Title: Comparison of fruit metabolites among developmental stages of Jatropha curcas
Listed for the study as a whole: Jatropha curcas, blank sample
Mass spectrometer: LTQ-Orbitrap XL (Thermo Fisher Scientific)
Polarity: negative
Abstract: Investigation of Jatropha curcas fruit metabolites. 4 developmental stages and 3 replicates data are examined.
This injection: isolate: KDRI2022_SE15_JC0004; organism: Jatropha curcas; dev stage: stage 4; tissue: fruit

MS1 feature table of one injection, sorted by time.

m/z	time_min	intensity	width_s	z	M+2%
1147.689	32.84	2.4e5	850	-	-
113.024	32.93	3.4e5	774	-	-
325.201	32.93	2.1e5	12	-	-
317.138	33.02	3.0e5	12	1	-
834.359	33.08	7.8e4	226	-	-
387.113	33.13	9.4e4	30	-	-
208.063	33.25	2.1e5	368	-	-
199.094	33.37	8.3e4	39	-	-
528.164	33.49	3.2e5	715	-	-
101.024	33.52	3.9e5	646	-	-
499.253	33.52	1.4e5	9	-	-
1148.692	33.52	9.0e4	34	-	-
699.216	33.58	8.8e4	30	-	-
253.056	33.64	9.8e4	80	-	-
507.271	33.78	9.7e4	34	-	-
131.035	33.81	1.5e5	290	-	-
119.035	33.87	2.3e5	543	-	-
1049.286	33.93	2.5e5	504	1	-
341.232	33.96	3.5e5	12	1	-
169.014	33.96	1.3e5	41	-	-
309.206	33.96	7.5e4	12	-	-
366.112	33.96	7.4e4	57	-	-
164.950	34.20	3.1e5	508	-	-
115.003	34.20	7.5e4	16	-	-
698.213	34.31	4.8e5	827	1	-
1322.647	34.31	1.5e5	281	-	-
191.056	34.31	1.4e5	305	-	-
569.073	34.37	3.3e5	807	-	-
350.097	34.37	2.8e5	888	-	-
833.356	34.37	1.6e5	501	-	-
199.098	34.37	7.5e4	55	-	-
1146.686	34.40	6.9e5	890	-	-
1052.287	34.43	7.9e4	138	1	-
877.329	34.52	1.5e5	790	1	-
328.021	34.52	7.8e4	11	-	-
387.285	34.55	1.1e5	12	-	-
327.217	34.58	1.8e5	11	-	-
963.499	34.87	1.4e5	180	-	-
1449.789	34.90	3.0e5	502	-	-
661.398	34.90	8.1e4	128	-	-
